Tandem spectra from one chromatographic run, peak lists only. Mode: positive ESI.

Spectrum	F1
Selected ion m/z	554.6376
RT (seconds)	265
79.957 = 0.16
86.095 = 1.00
114.092 = 0.15
127.084 = 0.23
129.100 = 0.16
132.104 = 0.66
136.076 = 0.23
142.019 = 0.15
169.090 = 0.20
185.092 = 0.27
187.049 = 0.17
187.145 = 0.21
199.180 = 0.18
211.145 = 0.17
217.084 = 0.14
231.134 = 0.15
243.091 = 0.19
247.127 = 0.23
255.109 = 0.15
299.208 = 0.17
340.664 = 0.14
365.164 = 0.17
473.232 = 0.16
504.945 = 0.22
505.279 = 0.18
547.047 = 0.16
552.004 = 0.25
552.253 = 0.26
$$$$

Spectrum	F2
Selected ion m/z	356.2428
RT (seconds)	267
85.027 = 0.12
86.030 = 0.09
99.042 = 0.06
139.079 = 0.07
144.082 = 0.06
166.167 = 0.09
176.995 = 0.10
183.134 = 0.06
199.178 = 0.10
209.079 = 0.13
213.063 = 0.07
218.143 = 0.08
223.100 = 0.12
225.116 = 0.09
227.063 = 0.09
245.073 = 0.06
249.038 = 0.08
263.080 = 0.15
270.161 = 0.07
276.170 = 0.07
279.159 = 0.07
303.194 = 0.10
312.662 = 0.08
324.351 = 0.07
327.028 = 0.08
351.072 = 0.09
354.238 = 0.08
356.243 = 1.00
$$$$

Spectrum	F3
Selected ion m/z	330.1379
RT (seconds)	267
85.030 = 0.27
86.005 = 0.19
131.002 = 0.12
132.011 = 1.00
133.016 = 0.15
142.923 = 0.09
144.101 = 0.08
158.083 = 0.10
167.128 = 0.09
168.103 = 0.11
169.951 = 0.13
173.099 = 0.17
202.036 = 0.15
205.039 = 0.17
218.052 = 0.11
227.071 = 0.10
233.029 = 0.11
233.073 = 0.11
245.085 = 0.13
265.081 = 0.09
277.141 = 0.11
279.044 = 0.12
280.038 = 0.13
286.114 = 0.14
293.021 = 0.14
323.139 = 0.14
328.151 = 0.13
328.215 = 0.24
$$$$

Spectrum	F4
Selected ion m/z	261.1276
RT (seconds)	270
86.991 = 0.08
100.111 = 0.06
112.115 = 0.08
116.020 = 0.09
134.009 = 0.08
137.039 = 0.08
145.062 = 0.08
149.017 = 0.11
158.100 = 0.48
159.106 = 0.09
186.992 = 0.05
193.000 = 0.07
204.995 = 0.04
220.949 = 0.10
223.056 = 0.08
224.049 = 0.07
237.059 = 0.12
240.047 = 0.07
243.042 = 0.11
244.094 = 0.13
259.022 = 0.11
261.131 = 1.00
$$$$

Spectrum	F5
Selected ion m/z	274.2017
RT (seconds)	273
85.029 = 0.45
122.023 = 0.10
132.060 = 0.12
140.142 = 0.09
144.105 = 0.08
145.104 = 0.11
149.010 = 0.11
155.105 = 0.12
166.986 = 0.09
187.035 = 0.06
193.002 = 0.06
199.137 = 0.06
211.046 = 0.13
214.867 = 0.22
219.015 = 0.08
224.043 = 0.09
229.101 = 0.12
232.923 = 0.07
257.249 = 0.13
259.017 = 0.12
262.078 = 0.10
274.198 = 1.00
$$$$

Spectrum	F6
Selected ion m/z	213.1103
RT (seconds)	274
84.959 = 0.10
105.046 = 0.09
125.989 = 0.07
126.972 = 0.10
144.001 = 0.16
149.939 = 0.09
169.084 = 0.08
173.151 = 0.08
173.913 = 0.08
200.964 = 0.06
213.113 = 1.00
$$$$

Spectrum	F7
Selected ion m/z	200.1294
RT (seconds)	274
97.063 = 0.05
112.111 = 0.13
128.063 = 0.05
136.112 = 0.07
140.104 = 0.10
142.086 = 0.05
148.009 = 0.06
149.011 = 0.05
154.122 = 0.19
158.113 = 0.03
163.082 = 0.04
170.109 = 0.09
173.088 = 0.05
173.994 = 0.06
176.985 = 0.04
178.866 = 0.03
181.126 = 0.05
182.091 = 0.04
182.998 = 0.05
200.131 = 1.00
$$$$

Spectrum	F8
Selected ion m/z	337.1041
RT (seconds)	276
86.092 = 0.11
127.085 = 0.11
128.059 = 0.09
130.067 = 0.10
131.004 = 0.08
133.089 = 0.11
160.078 = 0.10
179.047 = 0.08
185.108 = 0.11
197.139 = 0.09
200.099 = 0.11
211.027 = 0.14
234.134 = 0.09
239.051 = 0.09
245.123 = 0.09
256.022 = 0.10
263.983 = 0.12
265.074 = 0.08
269.050 = 0.14
280.871 = 0.10
286.118 = 0.08
293.091 = 0.10
301.247 = 0.11
307.092 = 0.10
308.153 = 0.11
310.954 = 0.14
313.116 = 0.11
337.107 = 1.00
$$$$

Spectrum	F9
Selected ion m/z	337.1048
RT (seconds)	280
104.053 = 0.10
109.100 = 0.11
138.057 = 0.10
171.056 = 0.08
185.076 = 0.09
186.898 = 0.09
198.173 = 0.07
201.089 = 0.11
221.030 = 0.11
229.075 = 0.11
244.951 = 0.08
251.778 = 0.09
256.061 = 0.08
268.992 = 0.10
283.097 = 0.08
284.971 = 0.11
292.025 = 0.12
300.025 = 0.10
304.032 = 0.20
308.085 = 0.07
319.281 = 0.06
320.145 = 0.05
320.194 = 0.05
335.148 = 0.09
337.103 = 1.00
$$$$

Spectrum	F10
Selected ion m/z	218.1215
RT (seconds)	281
89.064 = 0.05
95.085 = 0.05
97.009 = 0.04
114.120 = 0.09
129.072 = 0.05
131.007 = 0.07
157.051 = 0.07
159.052 = 0.09
168.027 = 0.06
172.095 = 0.06
172.113 = 0.12
182.963 = 0.08
195.014 = 0.03
195.050 = 0.05
198.043 = 0.06
199.078 = 0.05
201.086 = 0.22
202.101 = 0.05
208.971 = 0.06
218.122 = 1.00
$$$$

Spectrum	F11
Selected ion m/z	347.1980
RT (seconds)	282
85.000 = 0.09
85.029 = 0.45
113.059 = 0.34
120.082 = 0.08
146.059 = 0.11
157.129 = 0.09
158.098 = 0.11
166.945 = 0.12
175.939 = 0.10
188.996 = 0.10
195.125 = 0.08
198.150 = 0.09
226.116 = 0.12
241.015 = 0.12
249.051 = 0.08
270.084 = 0.10
276.009 = 0.11
278.941 = 0.09
279.096 = 0.12
283.838 = 0.15
287.131 = 0.09
288.121 = 0.08
304.186 = 0.09
309.090 = 0.09
309.993 = 0.11
336.818 = 0.09
339.934 = 0.13
347.200 = 1.00
$$$$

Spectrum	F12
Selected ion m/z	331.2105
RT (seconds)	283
113.059 = 0.04
116.074 = 0.04
149.062 = 0.14
150.063 = 0.08
153.069 = 0.04
156.980 = 0.04
159.048 = 0.04
165.041 = 0.03
193.165 = 0.02
211.041 = 0.03
219.081 = 0.03
233.030 = 0.03
244.933 = 0.03
253.080 = 0.05
255.047 = 0.04
257.003 = 0.04
257.113 = 0.04
259.218 = 0.03
265.076 = 0.03
266.969 = 0.03
279.015 = 0.07
284.143 = 0.04
293.011 = 0.04
313.977 = 0.02
329.096 = 0.02
329.141 = 0.06
329.193 = 0.08
331.208 = 1.00
$$$$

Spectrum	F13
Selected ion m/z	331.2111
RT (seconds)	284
85.030 = 0.07
86.030 = 0.03
109.103 = 0.22
111.111 = 0.04
127.112 = 0.19
132.102 = 0.03
144.102 = 0.05
149.058 = 0.06
184.029 = 0.03
184.088 = 0.04
186.101 = 0.04
186.985 = 0.04
187.143 = 0.04
190.835 = 0.04
212.111 = 0.03
238.014 = 0.04
244.886 = 0.03
257.100 = 0.03
257.994 = 0.05
271.149 = 0.05
275.030 = 0.03
288.056 = 0.03
288.985 = 0.03
292.150 = 0.04
312.169 = 0.03
329.123 = 0.09
329.194 = 0.22
331.212 = 1.00
$$$$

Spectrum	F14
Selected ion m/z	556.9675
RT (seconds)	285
84.079 = 0.08
90.052 = 0.08
110.068 = 0.12
130.066 = 0.11
132.085 = 0.10
147.996 = 0.07
159.092 = 1.00
160.094 = 0.23
166.060 = 0.19
170.064 = 0.07
187.092 = 0.07
196.066 = 0.09
209.142 = 0.22
226.131 = 0.08
237.134 = 0.26
259.106 = 0.23
260.112 = 0.10
276.136 = 0.28
277.138 = 0.07
463.192 = 0.07
526.277 = 0.08
526.945 = 0.17
536.276 = 0.07
539.034 = 0.09
550.635 = 0.09
554.247 = 0.07
554.276 = 0.09
554.758 = 0.08
$$$$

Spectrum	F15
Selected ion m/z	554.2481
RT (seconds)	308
211.030 = 0.02
222.976 = 0.02
223.994 = 0.02
300.778 = 0.03
428.246 = 0.03
462.266 = 0.03
480.276 = 0.02
500.212 = 0.07
501.232 = 0.03
518.225 = 0.17
519.227 = 0.02
536.233 = 0.42
537.238 = 0.14
538.240 = 0.03
545.241 = 0.02
545.747 = 0.03
552.315 = 0.02
554.245 = 1.00
$$$$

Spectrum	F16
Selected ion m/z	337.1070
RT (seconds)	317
85.103 = 0.07
94.068 = 0.07
120.082 = 0.10
133.051 = 0.06
137.090 = 0.06
138.961 = 0.07
139.112 = 0.06
140.069 = 0.08
172.965 = 0.08
173.090 = 0.05
189.071 = 0.09
193.124 = 0.06
206.064 = 0.07
218.045 = 0.07
218.924 = 0.08
221.037 = 0.11
239.169 = 0.04
240.033 = 0.03
262.890 = 0.04
264.976 = 0.13
302.004 = 0.04
335.231 = 0.33
337.105 = 1.00
$$$$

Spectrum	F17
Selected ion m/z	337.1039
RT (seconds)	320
122.997 = 0.05
146.026 = 0.12
187.112 = 0.07
189.086 = 0.12
203.108 = 0.08
205.059 = 0.12
206.997 = 0.07
207.044 = 0.05
229.064 = 0.07
233.047 = 0.10
250.912 = 0.06
271.221 = 0.11
276.052 = 0.08
283.091 = 0.07
329.209 = 0.07
335.226 = 0.07
337.104 = 1.00
$$$$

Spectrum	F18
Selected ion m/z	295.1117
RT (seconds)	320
99.987 = 0.09
111.081 = 0.07
131.004 = 0.12
131.072 = 0.16
134.095 = 0.20
141.060 = 0.09
145.083 = 0.09
150.045 = 0.06
163.972 = 0.10
175.064 = 0.14
176.073 = 0.13
192.087 = 0.34
206.103 = 0.09
211.028 = 0.09
220.088 = 0.09
221.001 = 0.06
224.929 = 0.09
249.058 = 0.10
257.222 = 0.09
265.086 = 0.08
270.066 = 0.06
277.929 = 0.08
286.047 = 0.13
293.006 = 0.09
293.131 = 0.07
293.174 = 0.17
295.110 = 1.00
$$$$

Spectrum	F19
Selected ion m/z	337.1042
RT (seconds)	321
99.116 = 0.04
149.018 = 0.06
152.031 = 0.05
167.025 = 0.10
177.012 = 0.08
184.069 = 0.06
189.163 = 0.04
190.854 = 0.04
191.037 = 0.09
211.010 = 0.06
215.144 = 0.07
217.011 = 0.05
224.084 = 0.03
228.989 = 0.08
231.093 = 0.03
253.059 = 0.04
254.921 = 0.04
261.144 = 0.03
263.003 = 0.06
269.225 = 0.04
273.060 = 0.06
287.153 = 0.06
312.951 = 0.06
319.070 = 0.05
321.995 = 0.11
331.213 = 0.05
335.226 = 0.08
337.105 = 1.00
$$$$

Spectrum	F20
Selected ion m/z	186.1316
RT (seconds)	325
77.005 = 0.10
79.021 = 0.08
107.943 = 0.08
112.985 = 0.07
113.026 = 0.11
117.068 = 0.07
118.967 = 0.10
123.022 = 0.11
127.092 = 0.11
129.111 = 0.07
131.004 = 0.08
147.029 = 0.15
149.014 = 0.08
158.032 = 0.11
161.997 = 0.07
162.026 = 0.08
162.993 = 0.08
163.113 = 0.68
164.065 = 0.13
164.121 = 0.09
165.010 = 0.08
165.113 = 0.10
173.069 = 0.10
181.124 = 0.39
186.131 = 1.00
$$$$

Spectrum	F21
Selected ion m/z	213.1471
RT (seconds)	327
97.969 = 0.05
143.997 = 0.09
155.067 = 0.05
162.009 = 0.10
170.978 = 0.06
171.994 = 0.14
175.853 = 0.11
192.074 = 0.13
195.144 = 0.07
196.038 = 0.06
205.056 = 0.06
209.053 = 0.09
213.147 = 1.00
$$$$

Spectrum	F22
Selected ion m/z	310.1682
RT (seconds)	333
120.016 = 0.15
129.066 = 0.12
130.062 = 0.13
138.022 = 1.00
140.027 = 0.13
163.212 = 0.12
166.981 = 0.11
178.158 = 0.05
180.025 = 0.07
180.057 = 0.10
198.045 = 0.60
199.024 = 0.11
199.045 = 0.12
203.029 = 0.11
216.989 = 0.07
218.988 = 0.09
235.030 = 0.12
237.032 = 0.08
239.036 = 0.10
240.015 = 0.11
240.047 = 0.06
255.101 = 0.07
256.014 = 0.14
257.087 = 0.12
291.121 = 0.07
292.046 = 0.07
307.926 = 0.08
310.169 = 0.88
$$$$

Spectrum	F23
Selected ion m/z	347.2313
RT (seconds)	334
79.053 = 0.05
97.011 = 0.05
119.034 = 0.06
129.074 = 0.09
132.088 = 0.08
158.992 = 0.06
171.117 = 0.04
172.118 = 0.08
177.085 = 0.06
178.981 = 0.04
193.040 = 0.05
219.141 = 0.06
221.115 = 0.07
224.132 = 0.07
226.939 = 0.06
229.977 = 0.08
247.213 = 0.05
284.201 = 0.05
285.010 = 0.04
291.002 = 0.04
302.861 = 0.05
303.120 = 0.11
306.124 = 0.06
328.197 = 0.06
337.165 = 0.05
345.165 = 0.05
345.212 = 0.04
347.231 = 1.00
$$$$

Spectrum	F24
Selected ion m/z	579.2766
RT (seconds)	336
126.022 = 0.06
155.201 = 0.07
184.112 = 0.05
200.086 = 0.06
205.979 = 0.05
238.226 = 0.06
319.113 = 0.05
328.166 = 0.06
408.182 = 0.05
411.111 = 0.05
464.272 = 0.05
502.230 = 0.23
504.254 = 0.05
514.993 = 0.05
520.178 = 0.07
520.240 = 0.33
521.254 = 0.15
522.222 = 0.08
531.302 = 0.05
538.252 = 0.63
539.255 = 0.34
556.265 = 1.00
557.261 = 0.28
558.256 = 0.06
566.748 = 0.07
574.271 = 0.14
576.159 = 0.10
576.291 = 0.07
$$$$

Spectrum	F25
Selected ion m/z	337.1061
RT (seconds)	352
93.068 = 0.04
112.122 = 0.04
125.001 = 0.03
129.101 = 0.04
139.059 = 0.03
157.108 = 0.03
194.007 = 0.11
203.051 = 0.03
213.009 = 0.05
251.171 = 0.03
252.988 = 0.03
257.232 = 0.04
262.999 = 0.03
263.146 = 0.04
268.891 = 0.03
273.128 = 0.04
277.990 = 0.04
279.037 = 0.04
291.135 = 0.04
291.218 = 0.03
296.932 = 0.05
296.990 = 0.05
299.095 = 0.04
306.135 = 0.03
317.209 = 0.04
335.181 = 0.05
335.213 = 0.03
337.106 = 1.00
$$$$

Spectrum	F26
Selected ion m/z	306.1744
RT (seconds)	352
85.009 = 0.13
105.001 = 0.29
112.116 = 0.18
113.134 = 0.17
135.001 = 0.09
148.046 = 0.08
148.978 = 0.11
163.039 = 0.07
176.044 = 0.08
176.080 = 0.09
177.023 = 0.48
179.056 = 0.12
194.048 = 0.31
217.123 = 0.12
235.010 = 0.09
245.985 = 0.10
246.083 = 0.08
255.998 = 0.10
260.179 = 0.07
263.872 = 0.07
265.010 = 0.11
267.124 = 0.07
276.084 = 0.11
289.142 = 0.15
290.077 = 0.11
294.111 = 0.09
304.169 = 0.09
306.175 = 1.00
$$$$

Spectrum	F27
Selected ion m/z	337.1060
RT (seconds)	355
82.026 = 0.06
84.044 = 0.09
135.120 = 0.06
149.098 = 0.05
155.057 = 0.06
160.003 = 0.07
165.019 = 0.06
173.011 = 0.07
184.079 = 0.08
206.976 = 0.07
220.994 = 0.05
222.991 = 0.12
226.990 = 0.04
227.188 = 0.08
234.128 = 0.03
257.120 = 0.08
279.049 = 0.06
282.006 = 0.08
300.072 = 0.05
300.163 = 0.04
314.661 = 0.07
319.198 = 0.06
319.279 = 0.06
324.092 = 0.05
335.207 = 0.06
335.253 = 0.12
337.105 = 1.00
$$$$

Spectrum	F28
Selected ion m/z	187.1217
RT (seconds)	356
84.965 = 0.09
127.041 = 0.08
128.055 = 0.14
141.091 = 0.04
153.014 = 0.09
163.003 = 0.06
163.116 = 0.16
164.064 = 0.07
164.983 = 0.07
165.075 = 0.22
169.950 = 0.07
173.070 = 0.12
176.964 = 0.11
181.955 = 0.14
187.121 = 1.00
$$$$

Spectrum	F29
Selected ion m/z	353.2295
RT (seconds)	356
130.051 = 0.05
149.010 = 0.07
162.124 = 0.05
173.136 = 0.06
189.958 = 0.08
197.047 = 0.04
213.010 = 0.06
213.044 = 0.07
225.037 = 0.04
252.981 = 0.09
279.080 = 0.04
281.866 = 0.04
298.003 = 0.08
306.177 = 0.09
310.942 = 0.09
310.964 = 0.08
313.752 = 0.04
315.022 = 0.07
315.193 = 0.08
316.901 = 0.05
321.792 = 0.06
328.082 = 0.08
329.380 = 0.06
341.675 = 0.06
346.789 = 0.05
351.138 = 0.09
351.211 = 0.06
353.227 = 1.00
$$$$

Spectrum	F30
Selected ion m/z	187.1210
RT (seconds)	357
99.044 = 0.06
112.027 = 0.12
119.001 = 0.07
129.962 = 0.07
133.101 = 0.05
142.015 = 0.10
142.124 = 0.06
149.015 = 0.11
155.104 = 0.08
163.120 = 0.16
163.931 = 0.04
164.991 = 0.07
165.070 = 0.08
167.025 = 0.05
170.011 = 0.08
177.041 = 0.08
177.061 = 0.07
181.013 = 0.10
187.123 = 1.00
$$$$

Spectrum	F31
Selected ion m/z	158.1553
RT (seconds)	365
102.093 = 0.26
114.971 = 0.07
123.117 = 0.08
140.032 = 0.14
149.016 = 0.09
158.154 = 1.00
$$$$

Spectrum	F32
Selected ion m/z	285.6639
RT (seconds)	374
133.065 = 0.09
146.994 = 0.09
149.052 = 0.09
150.058 = 0.09
167.998 = 0.09
177.031 = 0.10
185.084 = 0.09
196.094 = 0.22
201.164 = 0.09
203.105 = 0.09
206.112 = 0.12
215.121 = 0.67
218.109 = 0.13
224.126 = 1.00
225.132 = 0.12
227.184 = 0.08
231.072 = 0.11
233.130 = 0.47
236.132 = 0.12
242.138 = 0.13
254.143 = 0.16
260.129 = 0.14
263.151 = 0.26
265.986 = 0.10
266.156 = 0.10
272.158 = 0.56
274.154 = 0.26
283.161 = 0.16
$$$$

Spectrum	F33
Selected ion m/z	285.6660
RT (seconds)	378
105.052 = 0.14
167.093 = 0.13
173.098 = 0.21
181.098 = 0.17
183.083 = 0.17
196.094 = 0.17
200.116 = 0.20
201.167 = 0.19
203.107 = 0.16
205.120 = 0.15
206.115 = 0.46
212.112 = 0.36
215.075 = 0.14
215.124 = 0.99
216.125 = 0.16
224.126 = 1.00
233.131 = 0.66
242.140 = 0.27
244.027 = 0.14
245.144 = 0.19
249.060 = 0.22
254.145 = 0.42
263.149 = 0.55
271.097 = 0.16
271.124 = 0.14
272.153 = 0.94
274.158 = 0.39
284.119 = 0.15
$$$$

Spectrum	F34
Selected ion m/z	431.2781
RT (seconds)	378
149.096 = 0.03
164.077 = 0.03
171.116 = 0.03
181.050 = 0.05
181.122 = 0.03
182.051 = 0.03
185.017 = 0.05
191.117 = 0.03
195.104 = 0.09
209.119 = 0.19
237.115 = 0.37
238.114 = 0.03
293.172 = 0.18
294.181 = 0.04
321.114 = 0.03
355.172 = 0.05
355.253 = 0.04
373.237 = 0.04
373.275 = 0.03
386.242 = 0.04
393.743 = 0.03
411.238 = 0.23
412.206 = 0.06
413.242 = 0.04
420.197 = 0.03
420.268 = 0.03
429.254 = 0.10
431.275 = 1.00
$$$$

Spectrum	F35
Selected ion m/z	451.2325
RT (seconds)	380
85.026 = 0.13
131.084 = 0.18
137.044 = 0.13
139.042 = 0.16
158.087 = 0.14
165.028 = 0.12
172.953 = 0.10
175.066 = 0.12
185.028 = 0.15
186.101 = 0.12
191.066 = 0.16
271.094 = 0.12
284.859 = 0.12
291.968 = 0.14
319.187 = 0.10
334.068 = 0.12
337.095 = 0.25
338.097 = 0.19
357.956 = 0.12
381.310 = 0.10
395.103 = 0.15
405.024 = 0.12
431.303 = 0.12
433.244 = 0.12
435.078 = 0.16
447.257 = 0.10
449.263 = 0.17
451.232 = 1.00
$$$$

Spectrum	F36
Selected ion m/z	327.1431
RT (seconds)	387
128.985 = 0.13
200.087 = 0.14
200.885 = 0.11
208.098 = 0.15
215.145 = 0.13
217.111 = 0.11
231.109 = 0.13
233.949 = 0.10
236.113 = 0.11
238.111 = 0.18
245.116 = 0.23
246.119 = 0.11
247.008 = 0.11
252.966 = 0.13
253.059 = 0.11
268.126 = 0.21
271.159 = 0.15
274.990 = 0.23
286.967 = 0.11
293.109 = 0.16
294.332 = 0.14
296.141 = 0.13
298.135 = 1.00
305.086 = 0.11
308.038 = 0.14
309.136 = 0.14
318.084 = 0.12
325.199 = 0.11
$$$$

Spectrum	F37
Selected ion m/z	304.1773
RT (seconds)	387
101.057 = 0.48
114.065 = 0.62
116.055 = 0.50
137.076 = 0.40
142.160 = 0.44
147.069 = 0.46
154.998 = 0.75
162.020 = 0.46
179.037 = 0.46
183.127 = 0.48
185.081 = 0.77
187.099 = 0.42
189.984 = 0.46
193.125 = 0.42
200.161 = 0.85
209.021 = 0.44
209.854 = 0.48
215.133 = 0.73
223.067 = 0.56
228.999 = 0.50
239.042 = 0.42
243.034 = 0.54
247.720 = 0.52
257.014 = 0.52
269.990 = 0.69
284.172 = 0.44
285.228 = 0.60
286.156 = 1.00
$$$$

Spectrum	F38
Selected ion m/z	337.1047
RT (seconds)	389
130.986 = 0.05
132.011 = 0.05
134.928 = 0.07
137.003 = 0.06
145.026 = 0.06
166.978 = 0.05
167.037 = 0.05
213.114 = 0.09
215.973 = 0.06
226.945 = 0.08
233.076 = 0.08
238.981 = 0.09
239.105 = 0.05
253.202 = 0.06
258.950 = 0.05
263.001 = 0.06
264.892 = 0.06
271.184 = 0.05
307.032 = 0.07
307.222 = 0.07
308.915 = 0.07
319.314 = 0.10
322.107 = 0.06
325.020 = 0.06
327.670 = 0.11
334.022 = 0.07
335.110 = 0.06
337.105 = 1.00
$$$$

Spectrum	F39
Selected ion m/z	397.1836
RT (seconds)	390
127.032 = 0.09
141.070 = 0.06
148.943 = 0.06
171.079 = 0.09
176.037 = 0.10
180.865 = 0.09
192.917 = 0.10
193.075 = 0.07
203.182 = 0.06
214.048 = 0.09
215.024 = 0.10
219.173 = 0.07
239.058 = 0.06
251.030 = 0.06
289.022 = 0.09
304.802 = 0.11
311.147 = 0.06
316.849 = 0.08
332.949 = 0.07
342.246 = 0.07
345.203 = 0.08
346.326 = 0.10
352.002 = 0.07
368.200 = 0.16
376.461 = 0.09
386.043 = 0.07
395.232 = 0.12
397.182 = 1.00
$$$$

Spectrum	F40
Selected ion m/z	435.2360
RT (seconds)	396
93.070 = 0.07
162.138 = 0.05
165.029 = 0.05
224.942 = 0.06
225.018 = 0.05
229.101 = 0.05
230.095 = 0.05
270.700 = 0.06
307.103 = 0.06
325.074 = 0.05
338.983 = 0.05
352.153 = 0.06
353.109 = 0.05
353.148 = 0.09
361.105 = 0.05
362.992 = 0.06
370.176 = 0.07
379.126 = 0.07
381.152 = 0.07
392.969 = 0.05
400.156 = 0.06
418.303 = 0.08
418.830 = 0.07
421.178 = 0.05
432.747 = 0.09
433.269 = 0.08
433.295 = 0.09
435.240 = 1.00
$$$$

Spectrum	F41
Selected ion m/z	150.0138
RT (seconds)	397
89.059 = 0.51
104.009 = 0.57
107.054 = 0.38
119.006 = 0.54
122.018 = 0.49
132.100 = 1.00
150.012 = 0.97
$$$$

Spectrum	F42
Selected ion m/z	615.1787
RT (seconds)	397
85.028 = 0.02
127.093 = 0.02
243.152 = 0.03
276.060 = 0.02
289.004 = 0.02
326.188 = 0.03
329.126 = 0.03
401.944 = 0.03
407.083 = 0.03
410.960 = 0.02
459.421 = 0.03
470.127 = 0.03
482.126 = 0.04
483.132 = 0.02
496.143 = 0.11
497.157 = 0.16
498.116 = 0.02
498.161 = 0.02
526.452 = 0.02
538.572 = 0.02
540.779 = 0.02
542.148 = 0.03
548.176 = 0.03
553.713 = 0.02
556.166 = 0.23
557.170 = 0.11
585.353 = 0.03
615.180 = 1.00
$$$$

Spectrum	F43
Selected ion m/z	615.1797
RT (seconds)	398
159.077 = 0.02
185.065 = 0.02
237.105 = 0.02
274.289 = 0.03
301.017 = 0.03
415.058 = 0.03
426.326 = 0.03
438.080 = 0.02
446.115 = 0.02
465.221 = 0.02
475.861 = 0.02
482.120 = 0.03
493.106 = 0.02
496.151 = 0.03
497.154 = 0.07
498.101 = 0.02
531.086 = 0.03
541.150 = 0.02
544.513 = 0.02
549.639 = 0.03
556.164 = 0.27
557.176 = 0.12
557.247 = 0.02
592.798 = 0.02
607.704 = 0.02
609.036 = 0.02
611.976 = 0.02
615.181 = 1.00
$$$$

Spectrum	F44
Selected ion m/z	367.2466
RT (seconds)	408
88.025 = 0.11
143.094 = 0.09
149.099 = 0.11
169.098 = 0.11
170.958 = 0.15
175.125 = 0.10
186.041 = 0.08
219.015 = 0.13
238.932 = 0.20
247.146 = 0.12
258.305 = 0.12
258.995 = 0.13
270.281 = 0.14
277.060 = 0.14
283.991 = 0.13
285.834 = 0.10
293.320 = 0.09
306.156 = 0.11
309.073 = 0.11
314.013 = 0.12
314.870 = 0.09
321.038 = 0.11
341.988 = 0.11
349.038 = 0.11
351.185 = 0.09
365.134 = 0.21
365.247 = 0.24
367.249 = 1.00
$$$$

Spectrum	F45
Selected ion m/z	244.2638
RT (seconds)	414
85.103 = 0.16
108.091 = 0.04
143.118 = 0.03
149.011 = 0.04
165.163 = 0.03
172.999 = 0.04
186.994 = 0.03
187.038 = 0.05
189.056 = 0.04
201.110 = 0.05
202.960 = 0.03
207.018 = 0.04
207.071 = 0.02
207.180 = 0.05
244.266 = 1.00
$$$$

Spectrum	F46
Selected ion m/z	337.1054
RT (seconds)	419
84.043 = 0.09
130.998 = 0.06
169.019 = 0.05
178.099 = 0.05
187.045 = 0.05
189.169 = 0.06
192.987 = 0.05
193.037 = 0.05
201.978 = 0.08
219.193 = 0.06
246.911 = 0.05
246.941 = 0.07
253.235 = 0.08
255.003 = 0.06
260.777 = 0.06
261.956 = 0.08
263.974 = 0.08
266.073 = 0.07
268.018 = 0.06
268.969 = 0.08
271.087 = 0.06
273.220 = 0.05
277.087 = 0.09
283.073 = 0.09
301.227 = 0.06
330.332 = 0.06
335.222 = 0.31
337.105 = 1.00
$$$$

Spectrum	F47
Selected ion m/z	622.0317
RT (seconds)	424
129.057 = 0.02
148.965 = 0.02
156.982 = 0.02
212.911 = 0.02
255.034 = 0.02
267.941 = 0.02
269.932 = 0.05
285.952 = 0.02
287.947 = 0.05
311.943 = 0.03
331.955 = 0.05
337.100 = 0.03
342.160 = 0.02
373.959 = 0.02
380.005 = 0.02
411.992 = 0.02
413.979 = 0.02
414.227 = 0.02
434.533 = 0.02
453.268 = 0.02
455.987 = 0.03
477.993 = 0.02
540.001 = 0.08
558.031 = 0.05
578.981 = 0.03
602.138 = 0.02
620.309 = 0.04
622.030 = 1.00
$$$$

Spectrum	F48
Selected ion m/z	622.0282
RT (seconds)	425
203.993 = 0.02
204.978 = 0.02
243.941 = 0.02
254.923 = 0.02
268.986 = 0.02
269.957 = 0.02
274.939 = 0.02
287.944 = 0.04
290.924 = 0.02
290.986 = 0.02
331.952 = 0.06
393.975 = 0.02
409.173 = 0.02
413.980 = 0.03
429.737 = 0.02
455.984 = 0.04
457.983 = 0.03
475.985 = 0.03
493.199 = 0.03
504.223 = 0.02
527.219 = 0.02
540.002 = 0.07
553.139 = 0.02
556.296 = 0.02
558.005 = 0.04
575.997 = 0.02
619.463 = 0.02
622.029 = 1.00
$$$$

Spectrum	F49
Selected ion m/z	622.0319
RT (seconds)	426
125.997 = 0.02
167.999 = 0.02
183.137 = 0.02
191.115 = 0.02
218.953 = 0.03
230.965 = 0.02
241.947 = 0.03
243.940 = 0.07
267.936 = 0.02
269.933 = 0.03
270.921 = 0.02
288.992 = 0.02
304.972 = 0.02
309.951 = 0.02
329.956 = 0.03
367.866 = 0.02
393.966 = 0.05
413.985 = 0.03
416.983 = 0.02
472.353 = 0.02
475.998 = 0.04
478.008 = 0.03
540.007 = 0.03
557.281 = 0.02
558.017 = 0.03
585.128 = 0.02
620.303 = 0.03
622.029 = 1.00
$$$$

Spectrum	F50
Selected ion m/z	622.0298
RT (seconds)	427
116.996 = 0.03
121.064 = 0.03
155.040 = 0.03
183.030 = 0.03
243.940 = 0.05
245.936 = 0.04
269.937 = 0.05
274.935 = 0.04
287.947 = 0.03
289.950 = 0.03
328.902 = 0.03
328.983 = 0.03
331.955 = 0.03
336.953 = 0.03
351.956 = 0.03
373.957 = 0.04
404.311 = 0.03
413.983 = 0.03
435.439 = 0.03
461.906 = 0.03
475.994 = 0.05
482.554 = 0.03
515.930 = 0.03
521.035 = 0.03
540.020 = 0.05
558.040 = 0.04
619.208 = 0.03
622.029 = 1.00
$$$$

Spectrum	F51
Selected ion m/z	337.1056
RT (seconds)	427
76.040 = 0.08
92.057 = 0.09
127.954 = 0.08
154.132 = 0.10
171.023 = 0.08
173.134 = 0.07
191.144 = 0.09
193.019 = 0.08
197.033 = 0.10
211.144 = 0.08
215.011 = 0.13
231.975 = 0.08
233.012 = 0.08
237.138 = 0.08
239.048 = 0.09
243.054 = 0.06
244.896 = 0.06
258.116 = 0.06
263.125 = 0.13
269.950 = 0.06
285.016 = 0.11
293.057 = 0.08
294.157 = 0.10
299.200 = 0.10
321.231 = 0.10
332.844 = 0.08
335.213 = 0.07
337.105 = 1.00
$$$$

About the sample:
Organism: Mus musculus
Acquired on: maXis
Preparation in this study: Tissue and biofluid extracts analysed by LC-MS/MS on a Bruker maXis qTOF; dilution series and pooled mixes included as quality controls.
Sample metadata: material: fetal liver; treatment: poly I:C, Streptococcus
Title: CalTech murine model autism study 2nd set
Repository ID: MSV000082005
